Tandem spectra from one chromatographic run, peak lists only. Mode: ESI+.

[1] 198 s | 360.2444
1) 100.1178 | 262
2) 114.1321 | 1000
3) 120.0852 | 160
4) 130.1275 | 139
5) 165.1062 | 164
6) 173.1337 | 123
7) 175.1178 | 164
8) 185.1019 | 149
9) 199.1800 | 120
10) 302.2151 | 120

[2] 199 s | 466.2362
1) 127.0373 | 272
2) 142.0871 | 92
3) 145.0454 | 184
4) 157.1038 | 119
5) 173.1359 | 122
6) 185.1008 | 1000
7) 186.1053 | 198
8) 201.1291 | 130
9) 422.2443 | 690
10) 423.2496 | 177

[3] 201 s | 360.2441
1) 100.1171 | 200
2) 114.1324 | 1000
3) 115.1333 | 116
4) 130.1264 | 180
5) 136.0787 | 237
6) 175.1195 | 244
7) 185.1062 | 183
8) 199.1812 | 169
9) 217.1252 | 94
10) 249.1591 | 241

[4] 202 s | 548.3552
1) 114.1321 | 587
2) 120.0853 | 246
3) 152.0612 | 147
4) 175.1210 | 323
5) 185.1036 | 178
6) 233.1650 | 371
7) 261.1606 | 221
8) 288.2026 | 141
9) 374.2431 | 525
10) 548.3541 | 1000

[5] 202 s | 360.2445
1) 100.1175 | 369
2) 114.1321 | 1000
3) 115.1335 | 68
4) 136.0795 | 247
5) 175.1199 | 247
6) 185.1056 | 164
7) 187.1482 | 66
8) 249.1618 | 124
9) 277.1554 | 84
10) 302.2173 | 100

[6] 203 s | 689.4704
1) 114.1319 | 519
2) 175.1203 | 94
3) 185.1053 | 80
4) 261.1956 | 70
5) 288.2036 | 69
6) 289.1913 | 194
7) 402.2748 | 334
8) 403.2751 | 66
9) 515.3593 | 224
10) 689.4710 | 1000

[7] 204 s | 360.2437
1) 100.1174 | 418
2) 114.1324 | 1000
3) 115.1352 | 73
4) 136.0797 | 274
5) 175.1220 | 119
6) 185.1052 | 144
7) 187.1453 | 76
8) 249.1594 | 259
9) 277.1558 | 70
10) 302.2197 | 90

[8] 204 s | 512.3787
1) 104.1122 | 52
2) 114.0951 | 39
3) 114.1317 | 214
4) 183.1530 | 53
5) 199.1823 | 226
6) 201.1342 | 48
7) 201.1617 | 1000
8) 202.1640 | 106
9) 215.1785 | 51
10) 227.1749 | 119

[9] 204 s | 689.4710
1) 114.1322 | 653
2) 175.1214 | 113
3) 185.1055 | 77
4) 261.1967 | 111
5) 289.1909 | 236
6) 402.2747 | 370
7) 403.2798 | 84
8) 515.3597 | 216
9) 516.3633 | 75
10) 689.4722 | 1000

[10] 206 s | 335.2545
1) 100.1174 | 354
2) 114.1322 | 1000
3) 115.1349 | 61
4) 128.1107 | 35
5) 175.1208 | 177
6) 185.1047 | 103
7) 199.1824 | 167
8) 227.1761 | 52
9) 285.1911 | 49
10) 302.2188 | 90

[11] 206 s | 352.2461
1) 100.1175 | 332
2) 114.1324 | 1000
3) 115.1370 | 75
4) 120.0848 | 193
5) 175.1216 | 174
6) 185.1046 | 117
7) 192.0309 | 76
8) 233.1671 | 344
9) 261.1595 | 97
10) 302.2196 | 112

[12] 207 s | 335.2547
1) 100.1171 | 337
2) 114.1318 | 1000
3) 115.1348 | 72
4) 128.1116 | 29
5) 175.1209 | 176
6) 185.1058 | 102
7) 199.1824 | 254
8) 227.1750 | 86
9) 285.1934 | 44
10) 302.2182 | 84

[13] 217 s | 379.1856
1) 166.0520 | 155
2) 178.0515 | 167
3) 185.0949 | 24
4) 192.0679 | 41
5) 220.0634 | 53
6) 220.0979 | 1000
7) 221.0993 | 118
8) 234.1132 | 354
9) 235.1160 | 83
10) 248.0918 | 25

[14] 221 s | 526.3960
1) 114.1350 | 117
2) 118.1301 | 114
3) 199.1834 | 161
4) 215.1765 | 1000
5) 216.1810 | 103
6) 221.0831 | 98
7) 227.1789 | 132
8) 275.1625 | 136
9) 277.1425 | 166
10) 279.0694 | 90

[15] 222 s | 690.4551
1) 114.1321 | 965
2) 227.1762 | 89
3) 261.1964 | 182
4) 289.1893 | 588
5) 290.1945 | 83
6) 357.2172 | 81
7) 402.2749 | 1000
8) 403.2753 | 277
9) 515.3591 | 798
10) 516.3619 | 254

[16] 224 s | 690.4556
1) 114.1325 | 1000
2) 227.1754 | 107
3) 261.1974 | 191
4) 289.1911 | 605
5) 290.1934 | 112
6) 402.2754 | 792
7) 403.2797 | 174
8) 515.3593 | 715
9) 516.3630 | 209
10) 690.4589 | 66

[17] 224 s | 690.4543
1) 114.1325 | 1000
2) 115.1352 | 90
3) 227.1757 | 84
4) 261.1962 | 138
5) 289.1897 | 514
6) 290.1938 | 96
7) 402.2747 | 671
8) 403.2772 | 140
9) 515.3589 | 546
10) 516.3622 | 192

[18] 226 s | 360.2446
1) 100.1176 | 671
2) 114.1320 | 814
3) 120.0846 | 519
4) 128.1471 | 1000
5) 174.0938 | 168
6) 175.1211 | 547
7) 185.1054 | 153
8) 233.1656 | 323
9) 285.1911 | 128
10) 302.2186 | 346

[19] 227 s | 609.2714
1) 175.0779 | 69
2) 203.0715 | 233
3) 211.1446 | 89
4) 217.1229 | 194
5) 221.0820 | 1000
6) 222.0861 | 162
7) 235.1328 | 116
8) 245.1170 | 335
9) 263.1285 | 266
10) 281.1383 | 151

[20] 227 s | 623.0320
1) 331.9529 | 134
2) 393.9700 | 233
3) 413.9769 | 159
4) 415.9728 | 132
5) 455.9862 | 188
6) 475.9940 | 241
7) 477.9893 | 392
8) 540.0063 | 975
9) 558.0162 | 352
10) 623.0322 | 1000

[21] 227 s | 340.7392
1) 141.1053 | 421
2) 169.0994 | 1000
3) 170.1009 | 134
4) 183.1509 | 583
5) 201.1603 | 989
6) 211.1459 | 796
7) 217.0973 | 141
8) 264.1727 | 124
9) 282.1808 | 672
10) 324.2294 | 278

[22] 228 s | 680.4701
1) 169.0986 | 292
2) 201.1624 | 238
3) 211.1449 | 263
4) 282.1809 | 681
5) 324.2277 | 327
6) 367.2690 | 312
7) 395.2647 | 1000
8) 396.2696 | 269
9) 409.2808 | 220
10) 480.3159 | 649

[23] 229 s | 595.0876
1) 471.0307 | 60
2) 511.0594 | 31
3) 525.0776 | 116
4) 526.0880 | 28
5) 537.0405 | 33
6) 553.0737 | 184
7) 554.0823 | 31
8) 567.0917 | 158
9) 568.0908 | 69
10) 595.0869 | 1000

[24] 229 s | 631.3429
1) 221.0791 | 125
2) 257.1505 | 192
3) 269.1526 | 189
4) 298.1516 | 1000
5) 299.1554 | 233
6) 340.1920 | 133
7) 493.2920 | 127
8) 535.2971 | 210
9) 577.3156 | 138
10) 595.3051 | 160

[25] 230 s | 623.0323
1) 393.9697 | 226
2) 413.9757 | 151
3) 415.9711 | 154
4) 455.9861 | 185
5) 475.9928 | 220
6) 477.9880 | 375
7) 540.0053 | 1000
8) 541.0089 | 114
9) 558.0159 | 343
10) 623.0319 | 937

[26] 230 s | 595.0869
1) 185.0997 | 83
2) 471.0385 | 48
3) 510.0609 | 34
4) 511.0700 | 24
5) 525.0752 | 76
6) 553.0746 | 169
7) 554.0823 | 45
8) 567.0908 | 155
9) 568.0914 | 55
10) 595.0864 | 1000

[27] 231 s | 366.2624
1) 100.1176 | 480
2) 114.1308 | 103
3) 120.0848 | 306
4) 128.1466 | 1000
5) 174.0924 | 79
6) 175.1218 | 190
7) 185.1061 | 104
8) 247.1816 | 145
9) 285.1898 | 88
10) 302.2175 | 140

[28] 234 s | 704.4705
1) 114.1324 | 844
2) 224.1640 | 83
3) 261.1956 | 149
4) 289.1906 | 494
5) 290.1947 | 114
6) 303.2006 | 111
7) 402.2732 | 1000
8) 403.2762 | 286
9) 529.3740 | 732
10) 530.3755 | 243

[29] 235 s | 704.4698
1) 114.1321 | 1000
2) 224.1659 | 75
3) 261.1954 | 172
4) 289.1897 | 492
5) 290.1942 | 88
6) 303.2025 | 125
7) 402.2736 | 814
8) 403.2768 | 204
9) 529.3731 | 547
10) 530.3772 | 170

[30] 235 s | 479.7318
1) 110.0753 | 279
2) 120.0845 | 98
3) 159.1148 | 1000
4) 188.0726 | 145
5) 269.1087 | 141
6) 304.1467 | 179
7) 327.1162 | 88
8) 332.1407 | 195
9) 342.1490 | 100
10) 431.2076 | 84

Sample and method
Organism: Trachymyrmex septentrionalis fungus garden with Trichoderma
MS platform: impact
Study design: Extracts of Trachymyrmex septentrionalis fungus garden and ants (adults, and treated groups) colonized or treated with three Trichoderma strains, compared with PBS control. The design aims to profile metabolites produced by Trichoderma in fungus gardens.
Extract: dichloromethane-methanol 2:1
Material: fungus garden
Treatment: Trichoderma sp. JKS1884
Data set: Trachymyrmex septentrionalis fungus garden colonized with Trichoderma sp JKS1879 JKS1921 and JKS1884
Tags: Fungus garden, Trichoderma
